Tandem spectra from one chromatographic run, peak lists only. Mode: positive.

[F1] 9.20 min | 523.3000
{"x": [85.101,236.910,308.029,437.508,481.284,482.287,523.303],
 "rel": [5,6,7,6,37,31,100]}

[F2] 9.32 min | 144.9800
{"x": [62.929,103.956,121.966,144.982],
 "rel": [23,22,100,14]}

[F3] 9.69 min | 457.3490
{"x": [89.013,106.086,115.964,121.064,133.975,156.991,249.074,279.329,293.838,457.351],
 "rel": [4,5,29,5,6,5,4,4,4,100]}

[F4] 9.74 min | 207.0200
{"x": [115.964,116.972,133.975,156.991,165.991,184.002,207.018],
 "rel": [100,5,20,18,6,10,5]}

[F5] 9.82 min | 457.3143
{"x": [115.964,156.989,177.206,292.679,411.973,457.312],
 "rel": [54,6,5,5,5,100]}

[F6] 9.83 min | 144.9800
{"x": [62.929,103.956,121.966,144.982],
 "rel": [23,19,100,16]}

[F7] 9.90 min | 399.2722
{"x": [73.029,110.057,115.964,219.263,248.264,251.083,258.888,279.016,314.741,399.271],
 "rel": [25,6,12,7,6,6,6,7,6,100]}

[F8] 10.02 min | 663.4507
{"x": [57.070,59.050,87.044,327.078,352.318,383.142,439.202,495.266,551.331,607.391],
 "rel": [14,50,8,28,9,45,75,100,49,14]}

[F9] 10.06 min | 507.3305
{"x": [54.051,115.964,165.840,166.805,234.281,403.392,507.331],
 "rel": [2,11,3,3,3,3,100]}

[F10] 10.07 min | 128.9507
{"x": [86.007,88.076],
 "rel": [13,100]}

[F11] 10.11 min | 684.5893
{"x": [59.050,139.134,212.781,247.739,350.306,352.321,353.326,380.353,684.588],
 "rel": [28,5,5,6,67,100,5,47,24]}

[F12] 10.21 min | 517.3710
{"x": [108.076,115.964,120.840,133.975,138.993,156.991,459.475,507.804,517.375],
 "rel": [4,26,4,5,4,5,5,5,100]}

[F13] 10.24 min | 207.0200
{"x": [115.964,133.975,156.991,165.991,184.002,207.018],
 "rel": [100,21,20,7,10,6]}

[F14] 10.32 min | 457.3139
{"x": [53.980,62.084,80.116,115.964,119.957,133.975,411.974],
 "rel": [8,8,10,100,10,11,14]}

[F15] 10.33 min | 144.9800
{"x": [62.930,103.956,121.966,144.982],
 "rel": [19,18,100,16]}

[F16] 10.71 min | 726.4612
{"x": [59.050,97.007,359.221,535.076,685.437,686.438],
 "rel": [15,4,5,4,100,21]}

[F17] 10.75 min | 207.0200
{"x": [115.964,116.972,133.975,156.991,165.991,184.002,207.018],
 "rel": [100,5,22,19,6,10,5]}

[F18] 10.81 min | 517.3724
{"x": [62.091,62.914,115.964,127.890,156.991,190.848,207.968,220.977,278.345,517.374],
 "rel": [5,5,34,6,7,5,6,6,6,100]}

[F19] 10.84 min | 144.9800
{"x": [62.930,103.956,121.966,144.982],
 "rel": [20,18,100,16]}

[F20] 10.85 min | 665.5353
{"x": [59.050,117.959,293.275,440.206,495.264,496.269,497.270,512.392,553.330,665.534],
 "rel": [8,9,7,10,11,28,16,7,9,100]}

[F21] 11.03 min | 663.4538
{"x": [57.070,59.050,117.091,327.078,383.141,439.203,495.266,496.265,551.329,607.389],
 "rel": [23,21,6,26,34,51,100,20,28,27]}

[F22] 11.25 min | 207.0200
{"x": [115.964,133.975,156.991,165.991,184.001,207.017],
 "rel": [100,20,18,7,9,5]}

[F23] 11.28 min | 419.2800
{"x": [75.896,115.964,117.960,139.863,267.306,386.707,419.277],
 "rel": [5,9,11,5,6,6,100]}

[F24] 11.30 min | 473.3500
{"x": [81.868,106.019,115.964,117.959,221.996,288.988,473.346],
 "rel": [3,4,8,18,3,4,100]}

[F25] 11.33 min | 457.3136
{"x": [70.041,84.095,115.964,133.975,135.122,457.309],
 "rel": [2,3,24,3,3,100]}

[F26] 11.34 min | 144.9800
{"x": [62.929,103.956,121.966,144.982],
 "rel": [20,18,100,15]}

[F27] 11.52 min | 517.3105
{"x": [52.010,115.964,129.110,150.134,282.047,517.311],
 "rel": [13,100,18,22,21,89]}

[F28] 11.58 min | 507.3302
{"x": [115.964,142.093,335.819,486.025,507.332],
 "rel": [29,6,6,7,100]}

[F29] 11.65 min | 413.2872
{"x": [61.901,64.949,70.095,270.753,367.745,413.283],
 "rel": [1,1,2,2,2,100]}

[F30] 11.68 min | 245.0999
{"x": [116.952,118.967,134.962,162.065,163.098,180.955,203.093,203.130,203.971,245.099],
 "rel": [72,7,22,12,19,97,7,5,43,100]}

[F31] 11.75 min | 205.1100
{"x": [72.937,113.964,131.974,154.990,163.098,205.109],
 "rel": [7,100,30,28,4,9]}

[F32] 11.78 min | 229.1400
{"x": [164.991,179.007,205.040,206.018,206.041,207.001,207.019,207.038,211.126,229.144],
 "rel": [41,49,21,100,18,50,100,62,36,22]}

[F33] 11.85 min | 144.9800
{"x": [62.929,103.956,121.966,144.982],
 "rel": [23,23,100,12]}

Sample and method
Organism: Mus musculus
MS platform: Q Exactive
Strain: C57BL/6N
Extract: methanol-water (4:1)
Treatment: control (no sleep deprivation)
Method: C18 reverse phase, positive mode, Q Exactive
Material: serum
Health: healthy
Data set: ONR Primary - plasma
Keywords: sleep, GNPS, plasma, metabolomics
MassIVE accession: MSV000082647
